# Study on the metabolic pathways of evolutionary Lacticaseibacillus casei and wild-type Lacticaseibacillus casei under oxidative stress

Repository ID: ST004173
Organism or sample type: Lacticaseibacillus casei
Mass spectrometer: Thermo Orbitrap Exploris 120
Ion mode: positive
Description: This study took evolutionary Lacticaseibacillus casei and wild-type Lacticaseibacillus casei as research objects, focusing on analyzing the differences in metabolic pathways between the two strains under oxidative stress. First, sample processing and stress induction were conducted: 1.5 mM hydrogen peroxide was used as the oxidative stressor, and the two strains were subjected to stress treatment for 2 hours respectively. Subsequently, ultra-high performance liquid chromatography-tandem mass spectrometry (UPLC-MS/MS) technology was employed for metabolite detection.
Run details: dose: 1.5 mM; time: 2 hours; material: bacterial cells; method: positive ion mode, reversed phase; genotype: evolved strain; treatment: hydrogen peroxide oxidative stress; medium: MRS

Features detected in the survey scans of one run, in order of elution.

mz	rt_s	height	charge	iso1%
359.2290	180	2.7e6	-	-
315.6947	180	2.6e6	-	-
720.8407	180	2.4e6	-	-
478.2503	180	6.1e6	2	41
593.7795	180	3.8e6	2	72
570.2898	180	2.3e6	2	47
687.3360	180	2.0e6	-	-
540.2838	180	2.0e6	-	-
222.6262	181	8.3e6	2	18
473.2477	181	8.1e6	2	58
650.2880	181	6.0e6	1	29
448.2021	181	5.8e6	2	51
424.1712	181	3.9e6	-	-
756.8478	181	2.8e6	-	-
618.3248	181	1.5e7	1	32
783.4363	181	6.5e6	1	44
215.1389	181	5.9e6	-	-
435.2275	181	5.3e6	2	29
387.2241	181	4.3e6	-	-
373.2079	181	3.6e6	-	-
357.1953	181	3.4e6	-	-
539.7431	181	3.4e6	2	42
617.2777	181	2.9e6	2	51
473.2267	181	2.4e6	2	46
721.3430	181	2.3e6	-	-
668.9843	181	2.2e6	3	171
617.3212	181	2.1e6	-	-
568.9398	181	2.1e6	3	117
195.1128	181	1.1e7	-	-
420.7325	181	5.1e6	2	53
157.0971	181	4.1e6	-	-
508.2568	181	4.1e6	2	54
759.3695	181	2.6e6	3	175
205.0971	181	2.6e6	-	-
425.2084	181	2.5e6	2	58
867.4099	181	2.2e6	2	81
438.8797	181	2.0e6	-	-
618.7783	182	8.6e6	2	62
911.3890	182	8.6e6	2	74
317.6816	182	7.9e6	2	41
338.1768	182	7.0e6	2	38
655.3230	182	5.0e6	2	80
505.2325	182	2.6e6	2	59
300.1792	182	2.4e6	-	-
337.1505	182	2.2e6	-	-
723.8539	182	1.9e6	2	103
260.1604	182	9.0e6	-	-
565.7517	182	7.0e6	2	51
753.8448	182	6.5e6	2	76
631.3181	182	5.8e6	2	50
253.1182	182	4.9e6	-	-
304.1868	182	4.6e6	-	-
853.4537	182	3.9e6	1	45
439.2257	182	3.8e6	-	-
530.2941	182	3.3e6	-	-
330.2024	182	3.0e6	-	-
554.5778	182	2.5e6	3	69
839.8886	182	2.3e6	2	80
612.8073	182	2.2e6	-	-
192.1382	182	2.0e6	-	-
383.7196	182	9.9e6	2	47
466.7327	182	4.6e6	2	63
575.2630	182	4.0e6	2	41
360.6875	182	3.6e6	2	37
545.2570	182	3.2e6	2	34
378.7037	182	3.2e6	-	-
511.2330	182	3.1e6	2	47
528.2606	182	2.7e6	-	-
423.2013	182	2.6e6	-	-
318.2023	182	2.3e6	-	-
533.2510	182	2.3e6	2	58
529.2990	182	2.1e6	-	-
633.3162	182	6.6e6	2	64
214.6287	182	6.4e6	2	23
584.7837	182	4.4e6	2	57
598.3202	182	4.3e6	1	32
587.2831	182	3.9e6	2	63
611.2788	182	3.6e6	-	-
767.3693	182	3.2e6	2	63
499.2339	182	3.0e6	2	51
258.1699	182	2.7e6	-	-
418.6930	182	2.2e6	-	-
228.1342	182	2.0e6	-	-
367.1499	183	1.4e7	1	20
695.3425	183	1.3e7	2	77
527.2828	183	7.8e6	1	26
832.4018	183	3.8e6	2	89
435.2422	183	3.6e6	2	36
352.1505	183	3.2e6	-	-
462.7193	183	3.1e6	-	-
203.1390	183	3.1e6	-	-
468.2330	183	2.9e6	2	66
404.2028	183	2.8e6	2	38
312.1611	183	2.6e6	-	-
615.3106	183	6.7e6	1	32
499.2571	183	6.1e6	2	45
788.3749	183	4.7e6	2	81
441.2345	183	4.3e6	1	21
600.2997	183	4.0e6	-	-
555.2963	183	3.6e6	-	-
